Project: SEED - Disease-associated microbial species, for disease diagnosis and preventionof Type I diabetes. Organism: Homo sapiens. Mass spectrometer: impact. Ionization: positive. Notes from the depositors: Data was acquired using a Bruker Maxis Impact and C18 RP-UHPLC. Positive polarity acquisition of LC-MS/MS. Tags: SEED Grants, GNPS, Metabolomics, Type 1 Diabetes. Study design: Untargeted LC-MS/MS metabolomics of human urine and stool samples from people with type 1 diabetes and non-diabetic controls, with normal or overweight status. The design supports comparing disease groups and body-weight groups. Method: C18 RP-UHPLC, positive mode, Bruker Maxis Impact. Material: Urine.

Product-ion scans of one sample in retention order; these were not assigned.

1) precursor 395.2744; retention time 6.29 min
107.050 <1%>
109.100 <1%>
119.084 <1%>
133.101 <1%>
135.115 <1%>
145.061 <1%>
145.101 <1%>
149.095 <1%>
151.110 <1%>
215.058 <1%>
224.202 <1%>
229.073 <2%>
233.068 <2%>
245.068 <1%>
247.083 <3%>
259.087 <1%>
261.100 <1%>
281.169 <1%>
301.095 <1%>
309.172 <4%>
310.169 <1%>
311.186 <4%>
327.176 <1%>
329.197 <4%>
330.202 <1%>
337.202 <1%>
343.174 <1%>
347.206 <2%>
351.177 <1%>
353.198 <2%>
367.182 <2%>
371.208 <1%>
392.248 <5%>
393.178 <1%>
393.256 <13%>
395.274 <100%>

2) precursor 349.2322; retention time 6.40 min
81.069 <5%>
93.069 <4%>
95.087 <3%>
98.975 <11%>
105.040 <3%>
105.070 <4%>
107.083 <4%>
116.987 <7%>
121.101 <3%>
147.115 <4%>
151.114 <5%>
173.043 <3%>
191.061 <3%>
231.089 <5%>
293.178 <6%>
301.158 <3%>
307.155 <4%>
311.188 <21%>
312.189 <3%>
325.203 <4%>
329.166 <3%>
329.200 <10%>
335.000 <3%>
347.156 <4%>
347.216 <5%>
349.233 <100%>

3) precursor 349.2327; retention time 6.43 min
81.070 <8%>
93.068 <4%>
98.975 <7%>
105.071 <5%>
107.084 <4%>
109.104 <6%>
111.081 <4%>
121.101 <5%>
134.994 <6%>
151.111 <6%>
189.042 <4%>
231.084 <4%>
247.084 <7%>
293.176 <5%>
311.185 <38%>
329.198 <26%>
330.204 <5%>
347.215 <13%>
349.233 <100%>

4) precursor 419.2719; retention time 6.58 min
105.033 <6%>
161.099 <3%>
165.087 <4%>
167.068 <3%>
177.091 <3%>
245.068 <4%>
253.087 <4%>
295.117 <3%>
301.096 <3%>
314.214 <5%>
315.227 <4%>
317.179 <17%>
329.191 <4%>
335.188 <70%>
336.188 <4%>
339.155 <3%>
339.210 <3%>
341.264 <3%>
353.197 <48%>
354.202 <5%>
355.205 <5%>
357.195 <3%>
359.257 <8%>
416.243 <7%>
416.307 <4%>
417.254 <18%>
419.276 <100%>

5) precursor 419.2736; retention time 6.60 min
93.070 <1%>
95.083 <2%>
109.101 <1%>
121.100 <2%>
125.019 <3%>
133.099 <1%>
157.102 <1%>
165.086 <1%>
184.070 <2%>
185.079 <1%>
253.083 <1%>
263.084 <1%>
293.176 <1%>
317.176 <3%>
317.242 <3%>
327.181 <1%>
329.199 <2%>
335.185 <16%>
336.186 <3%>
337.198 <1%>
341.244 <1%>
345.187 <2%>
351.179 <2%>
353.197 <12%>
354.199 <2%>
355.201 <1%>
359.252 <7%>
371.201 <1%>
376.281 <1%>
401.253 <1%>
402.262 <1%>
416.246 <2%>
416.316 <1%>
417.186 <2%>
417.259 <9%>
419.273 <100%>

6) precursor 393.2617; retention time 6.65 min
95.087 <4%>
105.036 <5%>
133.102 <7%>
149.023 <11%>
227.061 <6%>
247.086 <4%>
251.178 <5%>
327.182 <17%>
333.182 <7%>
335.171 <4%>
345.197 <19%>
346.203 <4%>
351.179 <7%>
353.180 <5%>
369.202 <6%>
391.247 <10%>
393.261 <100%>

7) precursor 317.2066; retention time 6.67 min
79.054 <4%>
81.072 <6%>
95.049 <4%>
95.084 <4%>
105.033 <48%>
109.100 <5%>
133.101 <3%>
146.998 <3%>
149.059 <100%>
150.060 <9%>
151.065 <6%>
217.073 <4%>
231.088 <3%>
259.118 <10%>
271.121 <6%>
295.082 <4%>
315.186 <4%>
317.205 <33%>

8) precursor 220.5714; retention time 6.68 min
77.039 <7%>
91.053 <3%>
95.050 <13%>
105.032 <90%>
106.037 <6%>
117.001 <3%>
150.985 <3%>
160.989 <27%>
165.992 <3%>
168.992 <5%>
179.001 <50%>
184.004 <5%>
197.011 <75%>
198.015 <5%>
199.060 <6%>
215.022 <100%>
216.022 <5%>

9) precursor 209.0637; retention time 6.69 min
77.037 <14%>
84.960 <13%>
91.054 <12%>
93.070 <9%>
95.047 <15%>
95.085 <12%>
105.003 <13%>
105.033 <100%>
105.069 <14%>
110.975 <12%>
115.975 <13%>
119.014 <15%>
128.985 <16%>
137.027 <16%>
146.994 <19%>
149.058 <24%>
155.037 <28%>
157.016 <12%>
160.990 <19%>
167.036 <19%>
169.051 <12%>
171.031 <18%>
173.046 <9%>
175.026 <15%>
179.001 <28%>
179.026 <12%>
181.053 <15%>
185.048 <25%>
189.042 <41%>
190.047 <11%>
193.039 <28%>
195.067 <13%>
197.010 <63%>
199.065 <27%>
203.057 <35%>
207.053 <17%>

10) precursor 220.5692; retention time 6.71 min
56.965 <3%>
77.038 <6%>
91.054 <4%>
95.047 <6%>
105.032 <70%>
106.035 <4%>
107.085 <3%>
116.997 <3%>
150.981 <2%>
160.988 <22%>
178.999 <38%>
181.030 <4%>
184.001 <3%>
197.008 <85%>
198.011 <4%>
199.050 <2%>
215.020 <100%>
216.024 <4%>
217.023 <2%>
217.069 <3%>

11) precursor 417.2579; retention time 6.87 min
81.069 <2%>
97.097 <2%>
133.102 <2%>
149.092 <2%>
172.944 <2%>
175.109 <2%>
315.228 <12%>
316.230 <2%>
319.197 <4%>
337.204 <20%>
338.204 <4%>
339.227 <7%>
341.197 <2%>
351.179 <11%>
352.181 <2%>
355.207 <2%>
357.239 <9%>
358.241 <3%>
369.191 <20%>
370.200 <4%>
397.244 <2%>
414.291 <2%>
415.207 <2%>
415.253 <7%>
415.303 <13%>
417.259 <100%>

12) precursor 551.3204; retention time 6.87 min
89.058 <11%>
121.063 <5%>
124.079 <4%>
133.086 <17%>
144.076 <10%>
165.090 <4%>
166.088 <6%>
177.111 <11%>
193.121 <7%>
247.203 <4%>
251.081 <5%>
261.109 <4%>
277.096 <5%>
291.231 <4%>
337.204 <5%>
369.192 <3%>
407.201 <7%>
451.220 <10%>
463.249 <4%>
471.344 <6%>
475.207 <4%>
495.252 <4%>
548.360 <8%>
549.256 <3%>
549.316 <52%>
549.648 <40%>
551.319 <100%>

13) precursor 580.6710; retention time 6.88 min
89.059 <19%>
124.081 <8%>
133.085 <27%>
144.076 <15%>
146.094 <5%>
166.089 <14%>
177.111 <18%>
188.101 <10%>
209.078 <6%>
210.115 <5%>
221.134 <5%>
233.067 <4%>
240.110 <4%>
247.203 <6%>
251.077 <7%>
254.141 <4%>
277.094 <6%>
337.204 <18%>
355.213 <6%>
391.208 <5%>
393.215 <4%>
407.203 <5%>
435.196 <4%>
451.226 <5%>
577.332 <15%>
578.358 <12%>
578.663 <31%>
578.861 <6%>
578.998 <28%>
580.670 <100%>

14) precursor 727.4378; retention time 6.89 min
89.060 <5%>
102.068 <1%>
121.064 <1%>
124.081 <2%>
133.086 <8%>
144.078 <4%>
146.095 <1%>
166.091 <4%>
177.112 <5%>
188.103 <3%>
210.118 <2%>
221.140 <1%>
232.131 <2%>
247.206 <3%>
254.146 <1%>
255.232 <1%>
277.099 <1%>
291.231 <2%>
407.208 <2%>
451.229 <2%>
495.263 <1%>
539.287 <1%>
724.428 <4%>
724.629 <1%>
724.768 <1%>
724.830 <1%>
724.931 <3%>
725.032 <2%>
725.110 <1%>
725.232 <2%>
725.352 <1%>
725.434 <6%>
727.439 <100%>

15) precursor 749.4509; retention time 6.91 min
89.060 <5%>
102.068 <1%>
124.081 <1%>
133.086 <9%>
135.116 <1%>
144.077 <6%>
146.094 <1%>
166.090 <3%>
177.112 <5%>
188.105 <4%>
210.116 <2%>
221.139 <1%>
232.130 <2%>
247.206 <3%>
248.210 <1%>
251.083 <1%>
254.145 <1%>
277.096 <1%>
291.233 <3%>
309.279 <1%>
341.283 <1%>
359.297 <4%>
363.181 <1%>
371.164 <2%>
407.206 <2%>
423.201 <1%>
451.233 <2%>
495.254 <1%>
746.443 <4%>
746.956 <3%>
747.455 <3%>
749.452 <100%>

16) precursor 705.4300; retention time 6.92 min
89.061 <5%>
124.082 <2%>
133.087 <9%>
134.089 <1%>
144.078 <5%>
146.095 <2%>
165.093 <1%>
166.092 <4%>
177.114 <6%>
188.105 <3%>
199.097 <1%>
210.119 <2%>
221.142 <2%>
232.130 <1%>
247.209 <3%>
251.083 <1%>
254.145 <1%>
255.235 <2%>
277.098 <1%>
291.233 <1%>
337.211 <2%>
353.206 <1%>
355.220 <1%>
375.204 <1%>
407.210 <2%>
451.235 <2%>
495.260 <1%>
645.389 <1%>
663.407 <1%>
701.404 <1%>
702.424 <4%>
702.924 <3%>
703.426 <2%>
705.432 <100%>

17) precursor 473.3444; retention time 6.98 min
107.086 <1%>
109.103 <1%>
119.085 <1%>
133.099 <1%>
135.117 <1%>
149.059 <1%>
149.095 <1%>
155.010 <1%>
161.133 <1%>
175.149 <1%>
189.163 <1%>
217.158 <1%>
235.169 <1%>
263.164 <1%>
317.209 <1%>
371.210 <1%>
407.329 <1%>
453.337 <1%>
471.143 <1%>
471.346 <16%>
473.344 <100%>

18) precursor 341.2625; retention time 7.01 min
105.033 <13%>
109.099 <2%>
121.098 <3%>
133.101 <3%>
163.072 <9%>
177.161 <2%>
231.088 <2%>
245.065 <3%>
247.081 <2%>
251.075 <2%>
297.260 <2%>
321.207 <2%>
339.106 <2%>
339.174 <2%>
339.217 <7%>
339.273 <2%>
341.263 <100%>

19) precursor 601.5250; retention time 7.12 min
83.084 <3%>
85.099 <4%>
95.083 <4%>
97.098 <5%>
109.098 <4%>
111.077 <4%>
111.114 <4%>
115.072 <4%>
121.098 <5%>
123.113 <3%>
125.093 <8%>
129.087 <5%>
135.113 <10%>
139.108 <11%>
143.103 <7%>
149.129 <11%>
153.124 <12%>
157.118 <7%>
163.144 <10%>
167.139 <11%>
171.134 <8%>
177.160 <8%>
181.154 <9%>
185.149 <8%>
191.174 <7%>
195.169 <9%>
199.164 <7%>
209.185 <7%>
213.180 <7%>
227.195 <6%>
247.236 <42%>
248.239 <9%>
265.246 <74%>
266.249 <15%>
283.256 <100%>
284.260 <20%>

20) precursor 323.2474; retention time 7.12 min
69.068 <29%>
71.083 <12%>
79.053 <12%>
81.068 <30%>
83.082 <61%>
93.067 <54%>
95.082 <56%>
97.062 <21%>
97.099 <57%>
107.083 <50%>
109.098 <46%>
111.077 <29%>
111.115 <24%>
121.098 <67%>
122.102 <11%>
123.112 <24%>
125.093 <31%>
125.130 <19%>
135.113 <72%>
136.116 <12%>
137.131 <12%>
139.107 <41%>
149.129 <100%>
153.123 <37%>
163.143 <50%>
167.138 <19%>
177.160 <48%>
181.155 <12%>
191.173 <29%>
195.169 <24%>
205.191 <14%>
247.237 <61%>
248.241 <14%>
265.243 <48%>
321.202 <73%>
323.246 <83%>

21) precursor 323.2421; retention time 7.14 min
69.068 <31%>
81.066 <31%>
83.081 <39%>
85.098 <12%>
93.066 <45%>
95.081 <44%>
97.060 <54%>
97.098 <100%>
105.067 <11%>
107.081 <75%>
109.097 <61%>
111.075 <38%>
111.110 <23%>
121.096 <88%>
122.097 <16%>
123.111 <26%>
125.090 <35%>
135.110 <84%>
136.113 <28%>
139.106 <31%>
149.126 <86%>
151.141 <15%>
153.121 <56%>
163.141 <61%>
164.147 <12%>
167.136 <21%>
177.157 <47%>
181.151 <19%>
191.173 <39%>
195.165 <18%>
205.187 <14%>
247.232 <62%>
248.236 <15%>
265.242 <42%>
321.199 <54%>
323.242 <48%>

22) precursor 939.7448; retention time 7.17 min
307.260 <3%>
339.217 <6%>
357.227 <24%>
358.231 <5%>
375.238 <12%>
376.241 <2%>
635.449 <3%>
636.452 <2%>
639.481 <100%>
640.484 <41%>
641.487 <9%>

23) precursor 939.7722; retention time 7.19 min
89.061 <2%>
133.088 <4%>
177.115 <2%>
307.269 <8%>
339.227 <8%>
357.238 <30%>
358.241 <5%>
375.249 <13%>
376.253 <2%>
635.468 <3%>
636.471 <2%>
639.500 <100%>
640.503 <41%>
641.506 <8%>

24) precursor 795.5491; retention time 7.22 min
89.060 <2%>
102.068 <1%>
124.081 <1%>
133.086 <4%>
144.077 <2%>
146.095 <1%>
166.091 <1%>
177.113 <2%>
188.103 <1%>
207.053 <1%>
221.140 <1%>
251.082 <1%>
254.140 <1%>
277.096 <1%>
283.267 <1%>
307.264 <5%>
308.268 <1%>
722.030 <1%>
722.228 <1%>
722.428 <1%>
787.061 <1%>
792.269 <2%>
792.471 <4%>
792.671 <3%>
792.872 <3%>
793.073 <2%>
793.271 <2%>
793.470 <1%>
793.664 <1%>
795.548 <100%>

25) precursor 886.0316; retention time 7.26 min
89.059 <10%>
102.067 <2%>
117.091 <2%>
124.080 <3%>
133.085 <16%>
144.077 <8%>
146.093 <3%>
166.090 <7%>
177.112 <11%>
188.103 <5%>
210.117 <4%>
221.137 <3%>
232.130 <2%>
254.143 <2%>
307.263 <34%>
308.266 <8%>
363.244 <2%>
437.237 <2%>
878.511 <2%>
878.755 <2%>
879.013 <2%>
883.595 <100%>
884.021 <4%>
884.275 <8%>
886.027 <50%>

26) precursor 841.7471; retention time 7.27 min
87.043 <2%>
89.059 <12%>
95.084 <3%>
102.067 <2%>
124.080 <3%>
133.085 <18%>
144.076 <8%>
166.089 <8%>
177.110 <10%>
188.102 <6%>
210.114 <3%>
221.136 <3%>
232.128 <2%>
254.143 <2%>
307.261 <40%>
308.264 <8%>
393.206 <3%>
437.230 <2%>
839.563 <100%>
839.990 <5%>
840.241 <9%>
841.745 <63%>

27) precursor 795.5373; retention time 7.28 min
81.069 <1%>
87.043 <2%>
89.059 <8%>
95.084 <2%>
102.067 <3%>
109.100 <1%>
124.079 <4%>
131.068 <1%>
133.084 <15%>
134.088 <1%>
144.076 <5%>
146.093 <2%>
155.099 <1%>
166.089 <5%>
175.093 <1%>
177.111 <7%>
188.101 <4%>
210.115 <2%>
221.137 <2%>
232.129 <2%>
254.139 <1%>
263.235 <1%>
307.260 <35%>
308.264 <7%>
309.269 <1%>
341.230 <1%>
349.181 <1%>
351.288 <1%>
393.206 <1%>
437.234 <1%>
481.259 <1%>
775.705 <2%>
775.957 <2%>
776.204 <1%>
792.461 <2%>
795.538 <100%>

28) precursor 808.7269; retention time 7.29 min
87.044 <3%>
89.059 <15%>
95.085 <5%>
102.067 <5%>
109.101 <2%>
117.089 <2%>
124.080 <5%>
133.085 <26%>
144.076 <12%>
146.093 <4%>
166.089 <10%>
168.106 <2%>
177.111 <16%>
188.102 <9%>
210.114 <5%>
221.136 <6%>
232.127 <4%>
254.141 <3%>
307.261 <63%>
308.264 <14%>
309.270 <3%>
319.216 <3%>
341.228 <3%>
351.289 <3%>
363.243 <2%>
385.254 <3%>
393.205 <4%>
437.232 <4%>
481.254 <2%>
801.714 <3%>
806.969 <8%>
807.220 <13%>
808.725 <100%>

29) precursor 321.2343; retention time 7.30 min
67.053 <4%>
79.051 <5%>
81.069 <8%>
95.047 <5%>
95.083 <5%>
109.098 <7%>
113.057 <9%>
121.099 <6%>
123.115 <3%>
131.080 <4%>
147.113 <6%>
149.129 <4%>
159.032 <3%>
161.049 <5%>
169.056 <5%>
171.111 <3%>
187.062 <5%>
197.078 <3%>
201.114 <4%>
207.048 <9%>
215.094 <3%>
217.105 <4%>
219.124 <7%>
233.069 <4%>
237.135 <4%>
251.078 <5%>
318.194 <3%>
318.707 <9%>
319.204 <6%>
321.234 <100%>

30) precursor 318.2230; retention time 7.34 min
71.084 <39%>
79.052 <24%>
81.068 <40%>
96.087 <20%>
97.100 <32%>
105.067 <27%>
107.084 <38%>
109.097 <49%>
113.057 <51%>
123.112 <31%>
133.097 <33%>
141.123 <100%>
149.056 <56%>
150.062 <28%>
169.048 <36%>
171.064 <33%>
175.140 <21%>
177.039 <33%>
187.060 <21%>
189.076 <39%>
199.093 <31%>
205.072 <47%>
207.049 <26%>
207.081 <21%>
213.074 <34%>
217.075 <26%>
217.104 <36%>
219.122 <57%>
231.083 <24%>
233.066 <49%>
237.132 <48%>
243.116 <38%>
251.074 <66%>
253.251 <31%>
263.225 <20%>
277.087 <46%>

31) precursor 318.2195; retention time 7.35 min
81.067 <62%>
95.081 <70%>
105.031 <22%>
105.066 <21%>
107.081 <31%>
109.096 <46%>
113.053 <24%>
119.080 <22%>
123.110 <47%>
133.096 <28%>
141.017 <30%>
141.122 <100%>
149.052 <37%>
161.059 <29%>
163.020 <23%>
171.062 <23%>
179.054 <21%>
187.055 <32%>
189.073 <27%>
199.094 <35%>
201.111 <33%>
203.052 <21%>
205.069 <34%>
207.047 <28%>
207.084 <30%>
213.073 <27%>
215.090 <27%>
217.105 <30%>
219.120 <42%>
227.095 <20%>
231.080 <28%>
233.061 <41%>
249.127 <22%>
251.070 <56%>
263.146 <29%>
277.085 <25%>

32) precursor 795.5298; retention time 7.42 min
73.027 <3%>
87.042 <4%>
89.058 <16%>
102.066 <8%>
117.089 <3%>
124.079 <10%>
131.067 <3%>
133.083 <34%>
144.074 <11%>
146.091 <7%>
166.087 <12%>
168.104 <4%>
177.109 <22%>
188.100 <8%>
210.113 <5%>
221.134 <6%>
232.126 <5%>
254.137 <3%>
309.273 <100%>
310.277 <21%>
311.280 <3%>
353.298 <3%>
393.202 <4%>
437.228 <4%>
791.797 <3%>
791.850 <4%>
792.054 <3%>
792.455 <4%>
792.656 <14%>
792.857 <24%>
793.056 <30%>
793.257 <21%>
793.460 <13%>
793.659 <7%>
793.857 <4%>
795.530 <63%>

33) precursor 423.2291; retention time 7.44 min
89.055 <3%>
133.080 <4%>
134.977 <9%>
152.986 <38%>
162.971 <27%>
180.943 <2%>
180.981 <100%>
181.985 <5%>
198.991 <16%>
231.082 <2%>
237.040 <4%>
337.188 <4%>
355.197 <11%>
356.205 <2%>
373.209 <5%>

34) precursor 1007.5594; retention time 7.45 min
87.040 <5%>
89.055 <17%>
102.063 <4%>
113.053 <3%>
117.085 <6%>
124.074 <5%>
133.079 <41%>
134.083 <3%>
144.070 <11%>
146.087 <6%>
157.078 <4%>
159.094 <3%>
166.082 <12%>
168.099 <3%>
175.087 <3%>
177.103 <23%>
188.094 <10%>
210.106 <7%>
221.125 <9%>
232.118 <4%>
254.130 <5%>
265.148 <3%>
309.264 <100%>
310.267 <25%>
349.164 <3%>
353.289 <4%>
393.189 <5%>
437.214 <3%>
1000.542 <4%>
1004.550 <3%>
1004.795 <3%>
1005.061 <3%>
1005.551 <5%>
1005.809 <14%>
1006.058 <17%>
1007.557 <81%>

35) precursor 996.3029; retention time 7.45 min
87.040 <4%>
89.055 <15%>
102.062 <5%>
117.084 <5%>
124.075 <8%>
131.063 <3%>
133.079 <38%>
144.070 <8%>
146.086 <6%>
157.077 <3%>
159.094 <3%>
166.082 <11%>
168.098 <4%>
175.087 <3%>
177.103 <23%>
188.095 <7%>
210.106 <4%>
221.127 <6%>
232.118 <5%>
254.130 <3%>
265.149 <3%>
309.264 <100%>
310.266 <19%>
311.271 <3%>
349.166 <3%>
353.287 <3%>
393.191 <5%>
437.213 <4%>
989.284 <3%>
989.535 <3%>
989.788 <3%>
993.545 <3%>
993.802 <3%>
994.541 <6%>
994.799 <14%>
996.301 <73%>

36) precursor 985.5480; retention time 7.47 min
87.039 <4%>
89.055 <20%>
102.062 <5%>
117.085 <4%>
124.075 <6%>
131.065 <3%>
133.079 <39%>
144.070 <12%>
146.087 <8%>
157.078 <3%>
166.082 <12%>
175.088 <4%>
177.103 <20%>
179.088 <3%>
188.094 <11%>
210.107 <7%>
221.127 <6%>
232.118 <4%>
254.131 <4%>
265.153 <3%>
276.144 <3%>
309.264 <100%>
310.267 <21%>
349.165 <3%>
353.288 <4%>
393.190 <5%>
437.212 <3%>
974.041 <3%>
978.527 <4%>
978.782 <3%>
982.540 <3%>
982.804 <3%>
983.062 <3%>
983.534 <7%>
983.793 <17%>
985.544 <94%>

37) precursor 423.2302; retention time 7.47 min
89.055 <4%>
133.077 <3%>
134.977 <9%>
152.988 <43%>
162.971 <30%>
180.981 <100%>
181.983 <5%>
198.991 <14%>
237.041 <4%>
337.188 <2%>
355.199 <3%>

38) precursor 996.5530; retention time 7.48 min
87.040 <6%>
89.055 <21%>
117.085 <5%>
124.075 <5%>
133.079 <38%>
144.069 <15%>
146.087 <7%>
157.078 <3%>
166.082 <16%>
177.104 <22%>
188.094 <11%>
199.085 <3%>
210.107 <6%>
221.126 <6%>
232.118 <5%>
254.130 <5%>
309.264 <100%>
310.268 <23%>
349.168 <4%>
353.288 <4%>
364.234 <3%>
375.184 <4%>
393.189 <6%>
437.211 <4%>
963.533 <4%>
967.273 <3%>
967.521 <4%>
989.032 <3%>
989.294 <4%>
989.538 <6%>
989.787 <5%>
993.550 <3%>
994.056 <3%>
994.542 <8%>
994.802 <16%>
996.551 <100%>

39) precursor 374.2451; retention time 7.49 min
67.054 <3%>
81.066 <6%>
93.067 <4%>
95.083 <9%>
107.081 <3%>
109.096 <6%>
112.024 <16%>
112.987 <2%>
130.996 <45%>
132.000 <2%>
133.098 <2%>
135.109 <2%>
137.129 <3%>
149.006 <49%>
161.128 <2%>
167.017 <19%>
171.007 <2%>
175.141 <2%>
197.112 <8%>
206.116 <9%>
223.040 <17%>
243.135 <3%>
263.227 <8%>
319.183 <29%>
320.187 <3%>
321.188 <2%>
337.194 <100%>
338.196 <17%>
339.196 <4%>
355.204 <13%>

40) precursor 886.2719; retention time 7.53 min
87.043 <4%>
89.058 <16%>
102.066 <6%>
117.089 <4%>
124.078 <9%>
131.068 <2%>
133.083 <34%>
134.087 <2%>
144.075 <10%>
146.092 <6%>
155.096 <3%>
166.087 <12%>
168.105 <3%>
175.092 <3%>
177.109 <19%>
188.099 <7%>
210.113 <6%>
221.135 <6%>
232.126 <5%>
254.138 <4%>
291.264 <3%>
309.274 <100%>
310.276 <22%>
311.280 <3%>
349.175 <3%>
353.297 <3%>
393.202 <4%>
437.227 <4%>
879.252 <4%>
879.500 <4%>
883.518 <3%>
883.581 <7%>
884.509 <8%>
884.581 <3%>
884.766 <15%>
886.266 <99%>
